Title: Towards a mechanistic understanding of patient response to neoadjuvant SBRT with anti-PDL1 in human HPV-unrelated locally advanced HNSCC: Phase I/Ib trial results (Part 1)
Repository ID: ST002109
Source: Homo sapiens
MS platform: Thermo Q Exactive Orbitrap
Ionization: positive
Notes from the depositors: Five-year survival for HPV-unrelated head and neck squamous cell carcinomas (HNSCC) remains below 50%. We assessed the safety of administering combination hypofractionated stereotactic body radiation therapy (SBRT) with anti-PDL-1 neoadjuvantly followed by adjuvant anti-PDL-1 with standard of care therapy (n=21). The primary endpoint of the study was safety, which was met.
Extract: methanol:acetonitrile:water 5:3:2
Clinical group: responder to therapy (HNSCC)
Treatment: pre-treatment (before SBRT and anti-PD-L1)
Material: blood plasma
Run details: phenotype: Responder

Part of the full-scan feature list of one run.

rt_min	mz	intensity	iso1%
2.00	275.058	2.9e5	19
2.01	808.583	5.9e5	52
2.04	228.196	3.9e5	13
2.11	104.107	3.9e5	-
2.11	158.154	3.3e5	9
2.26	104.107	3.7e5	-
2.27	100.040	1.2e6	5
2.31	104.107	2.6e5	-
2.55	104.107	3.2e5	-
2.58	338.341	3.0e6	25
2.65	117.066	6.7e5	-
2.73	104.107	3.3e5	5
3.14	125.071	2.8e5	-
3.40	75.056	6.1e5	-
3.40	126.103	5.0e5	-
3.40	87.056	2.7e5	-
3.40	114.067	2.6e5	-
3.46	83.061	3.1e7	5
3.50	760.584	5.2e5	44
3.50	758.569	5.1e5	46
3.50	111.092	5.0e5	-
3.50	782.568	3.4e5	52
3.50	786.600	2.9e5	55
3.51	85.077	2.5e6	-
3.58	81.045	7.6e6	5
3.58	100.064	4.6e6	5
3.58	113.071	4.4e6	5
3.58	99.056	4.4e6	5
3.58	85.040	4.4e6	-
3.58	72.069	2.3e6	4
3.58	71.061	1.7e6	-
3.58	84.082	1.5e6	7
3.58	68.050	6.7e5	-
3.58	96.056	6.2e5	-
3.58	123.056	3.4e5	-
3.58	80.050	3.1e5	-
3.58	180.096	3.0e5	-
3.60	152.082	6.3e5	-
3.60	371.101	5.0e5	33
3.60	140.082	9.5e6	-
3.60	124.087	5.0e6	7
3.60	163.098	2.5e6	9
3.60	122.072	2.3e6	-
3.60	124.051	1.3e6	6
3.60	138.066	1.1e6	8
3.60	137.082	7.2e5	-
3.60	120.056	6.0e5	-
3.60	121.064	5.5e5	-
3.60	135.079	5.1e5	-
3.60	166.098	4.9e5	-
3.60	108.056	4.7e5	-
3.60	148.087	3.8e5	10
3.60	154.097	3.8e5	-
3.60	125.071	3.2e5	8
3.60	130.050	3.1e5	9
3.60	165.077	2.8e5	8
3.60	96.069	2.6e5	-
3.61	76.040	2.2e6	-
3.61	87.092	5.3e5	-
3.61	84.045	3.9e5	5
3.61	90.056	3.4e5	-
3.61	101.035	3.2e5	-
3.61	87.056	2.9e5	-
3.62	101.071	2.1e6	-
3.62	98.072	1.5e6	-
3.62	95.061	1.1e6	-
3.62	97.077	1.0e6	-
3.62	74.061	9.8e5	-
3.62	69.046	4.2e5	-
3.62	115.051	3.8e5	-
3.62	109.076	3.1e5	-
3.62	84.056	2.8e5	-
3.62	107.061	2.8e5	-
3.62	100.051	2.7e5	-
3.63	110.072	9.3e5	-
3.63	112.087	4.7e5	-
3.63	126.066	3.1e5	-
3.63	104.108	2.8e5	-
3.66	179.093	3.3e6	-
3.66	136.087	8.9e5	-
3.66	161.082	8.0e5	8
3.66	141.085	6.4e5	-
3.66	149.082	3.7e5	-
3.66	223.064	3.7e5	-
3.66	175.098	3.3e5	-
3.66	197.103	3.0e5	-
3.67	160.074	4.4e5	-
3.67	134.071	3.7e5	-
3.67	218.104	2.8e5	-
3.69	72.045	6.6e5	-
3.78	780.552	3.6e5	52
3.78	105.043	5.1e5	5
3.78	90.977	3.0e5	-
3.79	144.982	3.0e6	4
3.79	114.559	6.3e5	-
3.79	151.035	4.9e5	-
3.80	102.034	1.2e7	-
3.80	122.547	6.9e6	-
3.80	760.584	4.6e6	44
3.80	94.046	4.3e6	-
3.80	223.988	2.7e6	3
3.80	111.040	2.3e6	-
3.80	786.600	2.1e6	50
3.80	782.568	1.8e6	49
3.80	167.013	1.8e6	-
3.80	81.521	1.4e6	-
3.80	102.536	9.8e5	-
3.80	279.647	9.4e5	29
3.80	123.041	7.5e5	10
3.80	123.049	7.2e5	-
3.80	95.044	6.4e5	-
3.80	164.067	6.0e5	-
3.80	94.546	5.6e5	-
3.80	398.762	5.3e5	42
3.80	178.991	4.9e5	-
3.80	806.569	4.5e5	54
3.80	208.039	4.3e5	-
3.80	147.076	4.2e5	-
3.80	73.533	3.5e5	-
3.80	478.293	3.3e5	33
3.80	399.770	3.2e5	46
3.80	280.655	3.0e5	-
3.80	94.547	2.9e5	-
3.80	808.583	2.9e5	58
3.81	520.340	5.3e6	-
3.81	758.569	5.1e6	47
3.81	734.569	7.2e5	43
3.81	746.569	6.7e5	44
3.81	748.584	5.0e5	41
3.81	774.599	4.8e5	47
3.81	772.584	3.3e5	40
3.81	544.339	3.2e5	31
3.81	84.058	4.2e5	-
3.82	184.073	8.8e5	6
3.83	140.951	4.1e5	-
3.83	110.522	3.3e5	-
3.83	132.531	2.8e5	-
3.84	83.061	7.7e7	5
3.84	110.020	5.4e6	-
3.84	522.356	3.3e6	30
3.84	84.081	2.5e6	7
3.84	74.097	2.0e6	-
3.84	167.999	1.7e6	5
3.84	703.574	1.7e6	45
3.84	111.021	1.6e6	-
3.84	521.343	1.6e6	-
3.84	195.993	1.4e6	-
3.84	130.522	1.1e6	-
3.84	119.082	1.0e6	7
3.84	108.023	1.0e6	-
3.84	131.534	7.5e5	-
3.84	343.286	7.5e5	44
3.84	149.988	7.3e5	-
3.84	97.077	7.3e5	-
3.84	84.058	6.3e5	-
3.84	112.018	5.8e5	-
3.84	89.507	5.7e5	-
3.84	111.520	5.0e5	-
3.84	174.012	4.1e5	-
3.84	194.525	3.9e5	-
3.84	102.128	3.6e5	-
3.84	701.558	3.5e5	46
3.84	109.023	3.4e5	-
3.84	116.525	3.1e5	-
3.84	675.543	2.8e5	36
3.84	98.513	2.6e5	-
3.85	524.371	2.8e6	30
3.85	154.990	1.5e6	5
3.85	139.018	1.3e6	-
3.85	496.339	1.3e6	24
3.85	182.985	4.8e5	-
3.85	97.992	3.6e5	-
3.85	139.988	3.5e5	-
3.85	380.256	2.9e5	-
3.85	196.017	2.7e5	-
3.85	180.044	2.7e5	-
3.89	378.041	3.9e5	-
3.89	165.983	3.5e5	-
3.89	156.991	2.9e5	-
3.90	369.351	5.9e5	33
3.91	181.528	3.1e5	-
3.91	205.082	1.1e6	8
3.91	102.055	1.0e6	-
3.91	129.066	4.8e5	-
3.91	118.050	3.6e5	-
3.92	342.015	1.6e6	16
3.92	317.056	1.4e6	-
3.92	371.020	7.8e5	14
3.92	337.014	2.9e5	-
3.95	159.076	8.8e5	9
3.95	88.040	2.8e5	-
3.95	177.087	1.5e7	6
3.95	104.108	8.5e5	-
3.95	188.075	2.8e5	-
3.99	109.522	1.5e6	-
3.99	153.993	7.2e5	-
4.00	187.071	3.4e6	-
4.00	126.972	3.4e5	-
4.00	181.988	3.2e5	-
4.01	134.045	4.7e5	-
4.02	191.103	2.7e5	-
4.03	186.539	9.7e5	13
4.03	329.030	7.4e5	15
4.03	522.089	4.9e5	-
4.03	536.165	3.3e5	-
4.04	288.004	4.3e5	-
4.06	176.010	2.8e5	17
4.08	347.012	2.7e6	-
4.08	302.019	1.3e6	10
4.08	175.012	7.9e5	12
4.10	74.097	5.2e5	-
4.10	293.097	1.7e8	11
4.10	346.009	2.4e7	-
4.10	235.092	1.5e7	-
4.10	638.099	4.5e6	26
4.10	160.060	4.4e6	-
4.10	349.017	1.7e6	9
4.10	344.014	1.5e6	13
4.10	132.066	1.5e6	6
4.10	381.986	1.4e6	13
4.10	367.991	8.7e5	10
4.10	930.190	6.9e5	-
4.10	691.011	6.7e5	40
4.10	580.094	4.9e5	-
4.10	348.014	4.8e5	-
4.10	708.037	4.5e5	29
4.10	674.076	2.9e5	25
4.10	636.104	2.9e5	27
4.11	123.056	3.2e5	-
4.14	176.055	3.0e5	-
4.16	236.096	1.3e6	-
4.16	247.092	6.3e5	-
4.16	331.054	4.4e5	-
4.16	641.108	2.8e5	27
4.17	161.064	2.7e5	-
4.21	316.083	1.1e6	-
4.21	131.082	3.1e5	-
4.22	189.087	1.8e6	-
4.22	143.082	2.9e5	-
4.22	175.031	2.6e5	-
4.23	315.079	1.0e7	-
4.23	331.044	5.6e5	12
4.23	113.060	4.5e5	-
